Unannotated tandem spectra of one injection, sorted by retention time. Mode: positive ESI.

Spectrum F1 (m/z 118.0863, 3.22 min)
ProductMz | int (%)
---: | ---:
101.0006 | 14.3
112.9778 | 20.5
118.0856 | 100.0

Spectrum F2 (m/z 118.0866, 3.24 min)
ProductMz | int (%)
---: | ---:
116.0603 | 5.6
118.0874 | 100.0

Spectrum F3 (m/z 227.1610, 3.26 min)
ProductMz | int (%)
---: | ---:
140.9273 | 60.3
141.0902 | 26.0
147.1180 | 55.0
149.0589 | 100.0
150.0598 | 42.0
209.1549 | 35.1
211.0914 | 14.5

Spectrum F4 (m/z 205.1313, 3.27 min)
ProductMz | int (%)
---: | ---:
79.0502 | 11.2
81.0730 | 14.9
147.0023 | 7.8
159.0124 | 11.2
163.0054 | 8.2
178.1277 | 9.3
205.1290 | 100.0

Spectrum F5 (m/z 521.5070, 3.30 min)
ProductMz | int (%)
---: | ---:
281.0364 | 59.8
294.9141 | 47.5
320.9888 | 36.9
334.7348 | 60.6
429.0864 | 47.5
432.9246 | 43.4
470.8307 | 52.4
498.4820 | 45.1
507.5007 | 100.0
516.4940 | 41.0

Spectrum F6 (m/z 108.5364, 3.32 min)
ProductMz | int (%)
---: | ---:
87.0034 | 100.0
95.5111 | 44.6
98.5094 | 79.1
99.0126 | 39.2
105.5173 | 44.6

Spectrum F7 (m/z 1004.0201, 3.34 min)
ProductMz | int (%)
---: | ---:
168.0360 | 40.8
202.1167 | 38.3
204.0857 | 36.7
281.1364 | 36.7
753.3540 | 45.0
943.9933 | 100.0
944.9839 | 49.2
949.9861 | 47.5
991.1254 | 45.0
1000.0764 | 55.0

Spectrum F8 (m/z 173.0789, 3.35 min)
ProductMz | int (%)
---: | ---:
109.1025 | 77.3
111.0443 | 53.6
133.9294 | 34.5
134.0652 | 45.5
136.1216 | 45.5
139.0738 | 33.6
145.0732 | 17.3
151.9383 | 40.0
155.1034 | 50.0
173.0801 | 100.0

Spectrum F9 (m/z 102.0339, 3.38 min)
ProductMz | int (%)
---: | ---:
88.0241 | 100.0
97.0257 | 35.7
99.5315 | 43.6

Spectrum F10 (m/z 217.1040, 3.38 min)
ProductMz | int (%)
---: | ---:
98.9908 | 44.3
129.0988 | 55.7
153.0848 | 19.1
181.1171 | 42.7
182.8925 | 55.7
183.1001 | 46.6
217.1069 | 100.0

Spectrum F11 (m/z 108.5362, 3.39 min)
ProductMz | int (%)
---: | ---:
87.0018 | 78.2
99.0561 | 100.0
100.0101 | 34.8

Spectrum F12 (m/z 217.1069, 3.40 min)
ProductMz | int (%)
---: | ---:
145.0540 | 34.7
174.9739 | 60.5
176.9860 | 35.4
177.9739 | 26.5
179.0097 | 25.2
181.1224 | 38.8
181.1465 | 61.2
200.8695 | 44.2
212.9237 | 4.1
217.1044 | 100.0

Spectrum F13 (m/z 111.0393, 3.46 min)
ProductMz | int (%)
---: | ---:
77.9985 | 58.9
87.0041 | 96.3
88.0265 | 100.0
91.0266 | 38.8
96.0092 | 51.5
96.9974 | 50.7
97.0933 | 29.1
99.0140 | 47.0
102.0382 | 44.0

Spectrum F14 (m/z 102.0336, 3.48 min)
ProductMz | int (%)
---: | ---:
79.0182 | 52.4
81.9575 | 30.1
86.0255 | 33.5
88.0226 | 100.0
88.0564 | 22.8
88.0825 | 7.8
97.0282 | 79.2
100.0360 | 35.0

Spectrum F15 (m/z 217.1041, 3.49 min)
ProductMz | int (%)
---: | ---:
97.0659 | 58.6
127.0314 | 70.7
155.0688 | 38.4
162.9420 | 4.5
181.0930 | 49.6
183.1023 | 38.4
200.1967 | 27.1
217.1053 | 100.0

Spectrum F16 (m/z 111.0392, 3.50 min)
ProductMz | int (%)
---: | ---:
79.0201 | 75.3
82.9974 | 89.9
88.0225 | 100.0
91.0266 | 73.0
96.0112 | 64.1
97.0287 | 67.4
99.0135 | 77.5
100.0300 | 74.2
102.0282 | 65.2
106.0346 | 86.5

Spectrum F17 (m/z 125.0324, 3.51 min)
ProductMz | int (%)
---: | ---:
81.0118 | 48.6
84.0384 | 36.7
99.0265 | 63.3
125.0332 | 100.0

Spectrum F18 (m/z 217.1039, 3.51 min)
ProductMz | int (%)
---: | ---:
80.9510 | 51.6
159.0776 | 4.8
183.1044 | 44.4
199.1882 | 29.4
203.9467 | 31.0
204.0489 | 44.4
217.1038 | 100.0

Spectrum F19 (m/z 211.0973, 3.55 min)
ProductMz | int (%)
---: | ---:
80.9562 | 72.8
149.0612 | 100.0
175.0789 | 98.5
182.2316 | 68.2
193.1214 | 68.2
195.1244 | 65.2
209.1318 | 92.4

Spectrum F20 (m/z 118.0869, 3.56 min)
ProductMz | int (%)
---: | ---:
99.0462 | 28.1
118.0864 | 100.0

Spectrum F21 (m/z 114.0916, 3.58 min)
ProductMz | int (%)
---: | ---:
90.7745 | 26.9
91.5432 | 26.5
97.0659 | 18.8
114.0889 | 100.0

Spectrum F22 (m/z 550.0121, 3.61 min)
ProductMz | int (%)
---: | ---:
221.1442 | 52.8
224.9921 | 56.8
226.9105 | 44.0
242.8888 | 44.8
258.9403 | 52.0
337.1106 | 57.6
365.1439 | 44.0
455.8163 | 47.2
526.9976 | 100.0
527.4902 | 43.2

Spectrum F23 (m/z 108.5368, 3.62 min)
ProductMz | int (%)
---: | ---:
89.0084 | 79.2
94.1290 | 8.3
98.0161 | 61.1
106.0346 | 100.0

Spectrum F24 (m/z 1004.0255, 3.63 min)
ProductMz | int (%)
---: | ---:
212.1093 | 38.8
435.2108 | 45.6
624.8522 | 37.4
656.7546 | 26.5
669.2596 | 31.3
671.1587 | 39.5
841.8121 | 27.9
943.9944 | 100.0
944.0825 | 34.7
944.9751 | 45.6

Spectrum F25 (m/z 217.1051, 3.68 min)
ProductMz | int (%)
---: | ---:
133.9295 | 55.9
141.0548 | 53.2
171.1349 | 43.2
177.9765 | 58.5
199.1349 | 49.6
201.1429 | 37.8
213.9547 | 39.6
217.1066 | 100.0

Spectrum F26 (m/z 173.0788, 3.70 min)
ProductMz | int (%)
---: | ---:
126.9596 | 26.4
127.0752 | 52.7
139.0738 | 60.9
149.0145 | 42.7
170.0910 | 43.6
173.0814 | 100.0

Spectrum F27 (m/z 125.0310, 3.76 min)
ProductMz | int (%)
---: | ---:
89.9392 | 61.9
93.0175 | 96.0
99.0244 | 100.0
125.0317 | 56.6

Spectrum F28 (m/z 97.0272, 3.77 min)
ProductMz | int (%)
---: | ---:
97.0086 | 100.0

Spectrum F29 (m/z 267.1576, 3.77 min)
ProductMz | int (%)
---: | ---:
101.0545 | 45.0
141.1209 | 38.7
171.0204 | 27.0
199.8508 | 28.8
213.7889 | 25.2
220.9431 | 35.1
225.1918 | 66.7
249.1403 | 48.7
250.9478 | 35.1
267.1615 | 100.0

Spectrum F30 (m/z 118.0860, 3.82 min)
ProductMz | int (%)
---: | ---:
91.0549 | 18.9
118.0857 | 100.0

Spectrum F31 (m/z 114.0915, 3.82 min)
ProductMz | int (%)
---: | ---:
113.0749 | 29.2
114.0912 | 100.0

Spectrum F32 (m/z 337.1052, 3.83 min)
ProductMz | int (%)
---: | ---:
143.1068 | 25.5
227.0212 | 25.1
252.9452 | 20.1
276.1125 | 20.9
277.1242 | 20.9
281.1664 | 23.4
303.1540 | 18.8
309.9901 | 22.2
316.1031 | 28.0
337.1091 | 100.0

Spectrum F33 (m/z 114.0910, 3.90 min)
ProductMz | int (%)
---: | ---:
97.0973 | 14.0
114.0913 | 100.0

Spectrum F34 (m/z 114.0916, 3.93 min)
ProductMz | int (%)
---: | ---:
88.9691 | 20.9
114.0910 | 100.0

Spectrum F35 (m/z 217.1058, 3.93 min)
ProductMz | int (%)
---: | ---:
81.0690 | 37.8
97.0992 | 46.9
112.0837 | 42.7
135.1193 | 52.4
137.0976 | 41.3
158.9572 | 37.8
190.0480 | 42.7
191.0194 | 37.8
194.9464 | 45.5
217.1042 | 100.0

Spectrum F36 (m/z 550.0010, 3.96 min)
ProductMz | int (%)
---: | ---:
133.0910 | 53.0
273.0984 | 36.4
326.8673 | 38.4
338.8172 | 32.4
379.1562 | 33.1
454.1878 | 35.8
519.0074 | 48.3
527.0015 | 100.0
529.6289 | 31.8
537.0018 | 47.7

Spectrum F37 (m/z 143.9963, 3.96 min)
ProductMz | int (%)
---: | ---:
84.9649 | 76.9
97.0992 | 46.1
100.0320 | 29.5
102.0101 | 60.3
102.0322 | 83.3
111.0382 | 100.0
113.0327 | 84.6
125.0361 | 70.5
128.0663 | 73.1

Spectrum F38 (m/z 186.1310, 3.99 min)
ProductMz | int (%)
---: | ---:
78.9918 | 50.3
83.0898 | 62.8
117.0691 | 81.0
125.9872 | 48.9
127.0941 | 47.4
135.0846 | 56.9
145.1211 | 46.7
163.1152 | 83.2
181.1255 | 100.0
186.1313 | 94.9

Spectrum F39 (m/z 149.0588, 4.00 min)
ProductMz | int (%)
---: | ---:
88.9485 | 48.6
100.9727 | 33.6
118.0067 | 60.7
149.0623 | 100.0

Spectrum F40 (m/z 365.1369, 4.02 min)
ProductMz | int (%)
---: | ---:
107.0709 | 26.5
157.1004 | 24.9
169.0865 | 16.8
191.1127 | 24.3
325.1981 | 15.7
329.1354 | 25.4
365.1331 | 100.0

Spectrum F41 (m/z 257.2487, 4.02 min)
ProductMz | int (%)
---: | ---:
99.0423 | 48.0
106.0407 | 35.0
133.0864 | 100.0
181.1491 | 33.3
203.0023 | 38.2
239.1267 | 23.6
239.1482 | 33.3
241.1537 | 43.1
247.0768 | 35.0
257.2506 | 34.2

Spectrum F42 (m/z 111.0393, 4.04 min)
ProductMz | int (%)
---: | ---:
88.0220 | 100.0
91.0285 | 23.8
96.0095 | 26.1
97.0267 | 19.1
99.0163 | 24.8
100.0340 | 23.4
100.0837 | 4.6
105.0135 | 21.8
108.9634 | 10.9

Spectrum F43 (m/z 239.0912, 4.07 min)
ProductMz | int (%)
---: | ---:
84.9612 | 51.7
163.0764 | 36.5
179.0735 | 32.2
180.2032 | 5.1
205.1920 | 34.7
214.0012 | 28.8
221.1086 | 47.5
221.1441 | 22.0
223.1114 | 38.1
239.0886 | 100.0

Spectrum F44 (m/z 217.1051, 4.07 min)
ProductMz | int (%)
---: | ---:
153.0947 | 31.5
169.9899 | 22.6
177.0918 | 37.7
181.0823 | 36.3
200.1685 | 35.6
217.1032 | 100.0

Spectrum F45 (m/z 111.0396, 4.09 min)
ProductMz | int (%)
---: | ---:
77.9949 | 29.4
79.0165 | 43.8
87.0036 | 42.5
88.0279 | 58.9
96.0095 | 18.5
97.0276 | 100.0
97.0443 | 39.7
99.0154 | 51.4
100.0797 | 21.9
111.0379 | 43.1

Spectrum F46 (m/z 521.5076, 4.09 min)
ProductMz | int (%)
---: | ---:
265.1444 | 44.2
275.0499 | 44.2
330.8688 | 47.3
377.0339 | 45.0
401.0435 | 55.8
420.8778 | 46.5
423.1893 | 44.2
498.5005 | 100.0
498.5848 | 41.9
507.5201 | 50.4

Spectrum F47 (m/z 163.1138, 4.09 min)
ProductMz | int (%)
---: | ---:
84.9577 | 77.5
97.0267 | 84.5
105.0705 | 70.4
131.0281 | 69.0
137.0556 | 100.0
137.1184 | 16.9
140.0311 | 84.5
143.9977 | 24.0
163.1120 | 70.4

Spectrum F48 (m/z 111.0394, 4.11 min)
ProductMz | int (%)
---: | ---:
79.0201 | 20.9
87.0033 | 43.0
88.0209 | 57.0
91.0247 | 26.7
96.0083 | 41.3
97.0273 | 30.8
99.0121 | 100.0
102.0322 | 27.9

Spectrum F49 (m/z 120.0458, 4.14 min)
ProductMz | int (%)
---: | ---:
84.9633 | 88.8
85.0107 | 61.1
102.0141 | 94.5
102.9660 | 100.0
103.0548 | 79.2

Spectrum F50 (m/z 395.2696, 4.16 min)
ProductMz | int (%)
---: | ---:
80.8901 | 30.6
118.0875 | 100.0
119.0868 | 28.6
211.9705 | 33.2
233.0454 | 23.0
251.0834 | 27.1
278.1925 | 48.5
309.0250 | 28.1
337.0960 | 26.0
353.9675 | 26.5

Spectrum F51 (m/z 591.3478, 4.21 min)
ProductMz | int (%)
---: | ---:
105.0705 | 9.2
193.1049 | 8.9
203.0788 | 12.4
215.0891 | 9.5
219.0589 | 9.3
233.1296 | 20.1
234.1299 | 10.1
278.1913 | 100.0
279.1935 | 13.2
393.7518 | 11.7

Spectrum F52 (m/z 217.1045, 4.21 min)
ProductMz | int (%)
---: | ---:
131.9765 | 38.0
155.0688 | 30.3
157.9637 | 4.2
188.9751 | 25.3
217.1070 | 100.0

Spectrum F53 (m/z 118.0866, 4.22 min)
ProductMz | int (%)
---: | ---:
96.0072 | 16.3
118.0869 | 100.0

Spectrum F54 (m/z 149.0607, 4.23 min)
ProductMz | int (%)
---: | ---:
91.0551 | 45.5
131.9994 | 38.8
149.0633 | 100.0

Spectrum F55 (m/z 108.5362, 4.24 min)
ProductMz | int (%)
---: | ---:
87.0018 | 100.0
91.0133 | 51.7
95.0125 | 65.2
96.0092 | 79.8

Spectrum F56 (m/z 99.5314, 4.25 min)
ProductMz | int (%)
---: | ---:
79.0183 | 51.7
81.5171 | 46.7
88.0209 | 100.0
96.5300 | 39.2

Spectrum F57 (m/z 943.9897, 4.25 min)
ProductMz | int (%)
---: | ---:
261.1168 | 25.0
337.1104 | 23.0
372.8919 | 22.5
446.9299 | 27.4
486.9877 | 26.5
522.9067 | 24.0
708.2545 | 23.5
720.9340 | 26.0
738.8289 | 25.0
943.9869 | 100.0

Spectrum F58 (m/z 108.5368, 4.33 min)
ProductMz | int (%)
---: | ---:
87.0020 | 39.7
89.5042 | 45.7
97.5168 | 47.7
98.0201 | 72.9
98.5124 | 100.0

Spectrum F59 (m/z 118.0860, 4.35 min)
ProductMz | int (%)
---: | ---:
80.2744 | 2.7
91.4158 | 2.7
118.0858 | 100.0

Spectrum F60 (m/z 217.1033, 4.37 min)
ProductMz | int (%)
---: | ---:
143.1116 | 40.6
200.0644 | 24.0
200.1178 | 27.4
217.1032 | 100.0

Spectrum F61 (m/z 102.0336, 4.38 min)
ProductMz | int (%)
---: | ---:
79.0183 | 66.1
88.0234 | 100.0
88.8809 | 8.7
91.1252 | 15.6
97.0280 | 91.3

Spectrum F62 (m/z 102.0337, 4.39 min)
ProductMz | int (%)
---: | ---:
79.0190 | 62.6
88.0228 | 100.0
97.0292 | 79.6
100.0319 | 26.7

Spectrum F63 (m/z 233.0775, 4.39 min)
ProductMz | int (%)
---: | ---:
99.9723 | 36.1
125.1050 | 41.1
169.1278 | 19.0
169.1562 | 36.7
216.0504 | 23.4
217.1037 | 32.3
217.1242 | 22.8
233.0780 | 100.0

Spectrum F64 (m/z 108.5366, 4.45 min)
ProductMz | int (%)
---: | ---:
85.9997 | 7.0
89.5080 | 25.3
89.9638 | 29.6
97.5121 | 39.8
98.5130 | 100.0

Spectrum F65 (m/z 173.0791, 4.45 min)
ProductMz | int (%)
---: | ---:
89.9374 | 27.3
115.9618 | 22.4
131.9331 | 49.0
131.9993 | 38.5
150.0153 | 37.8
156.1773 | 31.5
173.0796 | 100.0

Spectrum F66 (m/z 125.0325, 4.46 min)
ProductMz | int (%)
---: | ---:
124.0866 | 61.5
125.0365 | 100.0
125.0695 | 83.1
125.0968 | 81.5

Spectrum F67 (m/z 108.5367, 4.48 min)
ProductMz | int (%)
---: | ---:
86.0256 | 100.0
87.0037 | 74.3
90.9451 | 50.0
96.0112 | 61.4

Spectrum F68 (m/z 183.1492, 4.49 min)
ProductMz | int (%)
---: | ---:
97.9670 | 72.8
109.1026 | 60.8
114.9537 | 48.0
124.0335 | 50.4
138.1261 | 47.2
141.9606 | 42.4
156.1382 | 42.4
159.9677 | 40.8
177.9823 | 46.4
183.1516 | 100.0

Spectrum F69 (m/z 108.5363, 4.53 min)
ProductMz | int (%)
---: | ---:
98.1737 | 13.0
98.5114 | 100.0
100.3225 | 22.7
106.5183 | 24.6

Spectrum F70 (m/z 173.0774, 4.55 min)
ProductMz | int (%)
---: | ---:
131.9316 | 27.7
155.1036 | 37.8
163.1248 | 53.8
169.9563 | 22.7
173.0800 | 100.0

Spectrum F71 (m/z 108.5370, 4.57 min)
ProductMz | int (%)
---: | ---:
87.0056 | 28.4
98.2663 | 32.8
98.5114 | 100.0
104.1394 | 4.9
104.8181 | 6.9

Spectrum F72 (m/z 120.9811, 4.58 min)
ProductMz | int (%)
---: | ---:
79.0148 | 96.8
84.9594 | 80.7
97.0248 | 30.6
106.0080 | 100.0
116.0004 | 80.7

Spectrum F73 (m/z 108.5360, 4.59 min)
ProductMz | int (%)
---: | ---:
86.0051 | 18.6
87.0036 | 100.0
87.1093 | 40.7
90.9469 | 66.1

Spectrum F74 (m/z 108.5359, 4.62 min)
ProductMz | int (%)
---: | ---:
87.0034 | 100.0
88.0208 | 93.0
90.9449 | 36.6

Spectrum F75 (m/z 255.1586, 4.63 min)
ProductMz | int (%)
---: | ---:
137.0974 | 37.4
149.1351 | 45.6
151.1452 | 41.1
153.0871 | 40.5
195.1394 | 100.0
196.1351 | 37.4
199.0981 | 68.4
237.1569 | 36.7
239.1579 | 42.4
255.1554 | 88.0

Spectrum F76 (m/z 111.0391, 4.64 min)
ProductMz | int (%)
---: | ---:
79.0148 | 42.1
87.0036 | 43.5
88.0227 | 38.6
94.0326 | 26.9
96.0091 | 48.3
99.0152 | 100.0
100.0299 | 15.2

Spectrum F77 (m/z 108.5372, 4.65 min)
ProductMz | int (%)
---: | ---:
97.0306 | 35.0
97.5110 | 21.4
98.4713 | 35.0
98.4910 | 23.1
98.5110 | 100.0
98.7773 | 20.5
99.5275 | 57.3

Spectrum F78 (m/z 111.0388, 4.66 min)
ProductMz | int (%)
---: | ---:
87.0055 | 32.4
90.5265 | 69.1
96.1904 | 8.5
97.2128 | 9.6
98.5114 | 100.0
99.5333 | 28.2

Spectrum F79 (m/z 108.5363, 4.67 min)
ProductMz | int (%)
---: | ---:
87.0073 | 98.4
87.0834 | 19.0
90.9488 | 100.0
98.0142 | 93.7

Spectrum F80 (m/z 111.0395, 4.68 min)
ProductMz | int (%)
---: | ---:
88.0241 | 40.9
90.1033 | 8.2
97.0287 | 100.0
100.0319 | 31.7
109.0340 | 35.6

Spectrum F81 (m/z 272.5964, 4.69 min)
ProductMz | int (%)
---: | ---:
102.0904 | 75.0
127.1456 | 9.4
133.0716 | 100.0
147.0456 | 92.2
163.0231 | 92.2
175.1527 | 37.5
232.8359 | 51.6
243.1676 | 92.2
255.1632 | 68.8
268.0592 | 56.2

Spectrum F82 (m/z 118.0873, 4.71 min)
ProductMz | int (%)
---: | ---:
100.1752 | 13.1
101.0346 | 15.2
107.8210 | 11.8
113.9604 | 12.0
115.5426 | 15.8
118.0849 | 100.0

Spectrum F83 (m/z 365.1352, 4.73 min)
ProductMz | int (%)
---: | ---:
115.0772 | 50.0
150.8694 | 44.6
197.9276 | 16.4
199.0927 | 21.8
225.9024 | 33.6
233.0787 | 49.1
312.9231 | 23.6
313.2749 | 43.6
321.1206 | 44.6
365.1317 | 100.0

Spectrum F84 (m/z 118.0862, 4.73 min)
ProductMz | int (%)
---: | ---:
111.9406 | 14.9
118.0860 | 100.0

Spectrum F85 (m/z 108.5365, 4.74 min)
ProductMz | int (%)
---: | ---:
87.0036 | 35.1
96.0111 | 100.0
98.0142 | 90.9

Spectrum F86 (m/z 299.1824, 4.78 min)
ProductMz | int (%)
---: | ---:
95.0823 | 13.2
109.1004 | 14.0
155.0713 | 15.5
180.1365 | 17.8
229.0867 | 12.7
259.0170 | 11.2
274.9116 | 12.2
283.1801 | 10.7
283.2805 | 12.0
299.1835 | 100.0

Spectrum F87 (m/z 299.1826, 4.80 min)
ProductMz | int (%)
---: | ---:
190.0261 | 33.9
215.1195 | 43.5
229.1108 | 37.4
239.2405 | 48.7
244.0924 | 28.7
263.2091 | 27.8
275.2545 | 47.8
280.8666 | 30.4
299.1830 | 100.0

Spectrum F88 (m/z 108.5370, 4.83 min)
ProductMz | int (%)
---: | ---:
79.0183 | 100.0
97.0248 | 77.4
98.9513 | 25.0

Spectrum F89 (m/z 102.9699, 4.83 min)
ProductMz | int (%)
---: | ---:
79.0166 | 100.0
88.0249 | 49.0
97.0228 | 42.7
100.0379 | 32.4

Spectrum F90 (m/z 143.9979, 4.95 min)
ProductMz | int (%)
---: | ---:
79.0165 | 100.0
84.9594 | 51.6
88.0265 | 50.0
102.0321 | 10.9
103.0891 | 25.8
111.0386 | 38.3
125.9848 | 36.7

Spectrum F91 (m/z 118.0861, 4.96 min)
ProductMz | int (%)
---: | ---:
112.9672 | 12.2
118.0878 | 100.0

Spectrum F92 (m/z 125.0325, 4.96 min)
ProductMz | int (%)
---: | ---:
83.0499 | 92.6
93.5224 | 100.0

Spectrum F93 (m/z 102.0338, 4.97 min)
ProductMz | int (%)
---: | ---:
79.0166 | 33.3
88.0221 | 100.0
90.9413 | 5.4
91.0323 | 31.7
97.0279 | 60.4

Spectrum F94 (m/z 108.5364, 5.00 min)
ProductMz | int (%)
---: | ---:
98.5118 | 100.0
98.5938 | 15.9
101.5428 | 34.4

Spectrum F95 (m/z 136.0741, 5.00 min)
ProductMz | int (%)
---: | ---:
94.5461 | 89.7
116.9832 | 66.7
136.0731 | 100.0

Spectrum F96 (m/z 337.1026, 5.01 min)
ProductMz | int (%)
---: | ---:
123.0436 | 23.6
157.1155 | 25.5
171.1350 | 23.6
193.1300 | 30.9
265.1868 | 27.7
277.1710 | 25.5
294.0377 | 24.1
334.9717 | 23.6
335.1791 | 30.9
337.1002 | 100.0

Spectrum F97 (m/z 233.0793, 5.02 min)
ProductMz | int (%)
---: | ---:
96.9192 | 37.1
102.0001 | 47.2
179.1056 | 38.8
185.9622 | 29.8
186.9857 | 20.8
192.9504 | 24.2
209.0632 | 37.1
217.1458 | 36.5
222.1061 | 34.3
233.0809 | 100.0

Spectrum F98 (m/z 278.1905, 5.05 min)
ProductMz | int (%)
---: | ---:
80.9498 | 30.6
105.0726 | 22.0
117.0691 | 19.0
124.0843 | 15.9
205.1038 | 23.3
233.1334 | 21.1
234.0631 | 24.1
237.0042 | 23.7
251.0739 | 16.8
278.1934 | 100.0

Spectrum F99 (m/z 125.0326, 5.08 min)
ProductMz | int (%)
---: | ---:
83.0680 | 77.1
89.9656 | 30.2
90.0178 | 85.4
107.0030 | 13.5
115.0794 | 59.4
122.0400 | 70.8
125.0329 | 100.0

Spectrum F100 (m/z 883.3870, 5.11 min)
ProductMz | int (%)
---: | ---:
216.1821 | 11.0
297.1363 | 10.1
297.1684 | 11.7
448.0320 | 9.4
453.1858 | 100.0
453.2564 | 9.1
454.1890 | 15.1
455.1800 | 8.7
488.8894 | 9.2
588.8090 | 9.7

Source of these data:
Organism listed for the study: Homo sapiens
Instrument: maXis
Preparation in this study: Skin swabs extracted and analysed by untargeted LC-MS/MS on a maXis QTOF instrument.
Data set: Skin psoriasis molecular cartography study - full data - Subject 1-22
